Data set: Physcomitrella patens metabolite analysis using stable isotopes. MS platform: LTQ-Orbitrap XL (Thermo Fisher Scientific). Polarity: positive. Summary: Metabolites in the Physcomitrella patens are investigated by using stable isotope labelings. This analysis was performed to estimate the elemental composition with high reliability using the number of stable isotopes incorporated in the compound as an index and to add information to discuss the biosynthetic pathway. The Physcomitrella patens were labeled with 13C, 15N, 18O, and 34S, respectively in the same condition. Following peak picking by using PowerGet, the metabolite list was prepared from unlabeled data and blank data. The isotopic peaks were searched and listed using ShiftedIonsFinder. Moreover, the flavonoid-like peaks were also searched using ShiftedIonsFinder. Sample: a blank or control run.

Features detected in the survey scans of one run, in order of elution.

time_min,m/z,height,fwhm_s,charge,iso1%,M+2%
33.78,461.329,3.3e3,34,-,-,-
33.82,223.059,8.6e3,27,-,-,-
33.82,195.092,6.6e3,103,-,-,-
33.82,205.523,4.8e3,258,-,-,-
33.82,342.227,3.3e3,49,-,-,-
33.82,509.194,3.2e3,32,-,-,-
33.82,861.271,3.2e3,88,-,-,-
33.86,416.264,7.0e3,331,-,-,-
33.86,195.084,6.6e3,52,-,-,-
33.86,464.321,4.8e3,160,-,-,-
33.90,436.290,3.2e3,98,-,-,-
33.94,420.314,1.5e4,346,-,-,-
33.94,239.164,4.6e3,310,-,-,-
33.94,550.322,4.3e3,253,-,-,-
33.94,308.206,4.0e3,44,-,-,-
33.99,229.191,7.9e3,10,-,-,-
33.99,190.995,6.4e3,44,-,-,-
33.99,322.186,4.5e3,47,-,-,-
33.99,492.280,4.3e3,570,-,-,-
33.99,359.057,3.5e3,130,-,-,-
33.99,592.369,3.5e3,47,-,-,-
33.99,358.249,3.3e3,71,-,-,-
34.03,388.269,1.6e4,187,-,-,-
34.03,358.258,5.3e3,84,-,-,-
34.03,308.243,4.8e3,22,-,-,-
34.03,130.521,4.1e3,88,-,-,-
34.03,498.290,3.2e3,19,-,-,-
34.03,400.269,3.2e3,98,-,-,-
34.07,332.243,1.2e4,59,-,-,-
34.15,424.254,6.4e3,120,-,-,-
34.15,328.211,4.8e3,44,-,-,-
34.31,402.285,7.7e3,37,-,-,-
34.31,223.071,4.2e3,54,-,-,-
34.36,187.959,3.8e3,27,-,-,-
34.36,301.201,3.4e3,22,-,-,-
34.36,330.191,3.1e3,49,-,-,-
34.40,346.258,8.4e3,182,-,-,-
34.40,444.259,5.4e3,52,-,-,-
34.40,474.270,4.3e3,736,-,-,-
34.40,538.322,3.6e3,243,-,-,-
